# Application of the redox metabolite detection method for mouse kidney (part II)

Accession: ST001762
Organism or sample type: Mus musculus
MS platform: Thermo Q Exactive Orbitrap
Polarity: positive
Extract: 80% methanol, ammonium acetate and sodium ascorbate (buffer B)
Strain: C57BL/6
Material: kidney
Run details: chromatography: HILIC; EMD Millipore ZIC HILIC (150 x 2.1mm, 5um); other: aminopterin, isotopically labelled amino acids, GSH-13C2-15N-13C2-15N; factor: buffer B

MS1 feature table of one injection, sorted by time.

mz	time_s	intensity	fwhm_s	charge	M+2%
399.090	423	9.8e4	9	-	-
199.069	423	9.4e4	22	-	-
299.160	423	8.9e4	22	-	-
203.183	423	8.8e4	86	-	-
125.084	423	8.2e4	10	-	-
532.384	423	8.0e4	43	-	-
198.052	423	8.0e4	10	-	-
222.043	423	7.4e4	9	-	-
203.139	423	7.2e4	15	-	-
176.092	425	9.3e5	21	-	-
267.038	425	8.8e5	22	-	-
287.160	425	1.4e5	15	-	-
162.050	425	1.4e5	16	-	-
182.022	425	1.0e5	18	-	-
120.090	425	9.8e4	16	-	-
343.091	425	9.8e4	10	-	-
167.070	425	7.7e4	19	-	-
204.028	425	7.6e4	18	-	-
356.218	425	7.6e4	13	-	-
266.004	425	7.4e4	18	-	-
357.283	425	7.1e4	76	-	-
240.109	426	4.0e5	22	-	-
96.068	426	2.1e5	21	-	-
185.165	426	1.6e5	34	-	-
452.176	426	1.4e5	15	-	-
368.191	426	1.2e5	19	-	-
214.056	426	1.0e5	19	-	-
248.069	426	8.6e4	21	-	-
317.149	426	8.4e4	80	-	-
588.447	426	7.0e4	18	-	-
184.060	426	6.9e4	28	-	-
374.149	426	6.8e4	15	-	-
269.034	428	3.3e5	24	-	-
126.102	428	1.9e5	24	-	-
177.050	428	1.7e5	21	-	-
172.152	428	1.3e5	88	-	-
77.091	428	1.2e5	19	-	-
332.145	428	8.5e4	19	-	-
339.176	428	6.9e4	12	-	-
398.203	428	6.7e4	16	-	-
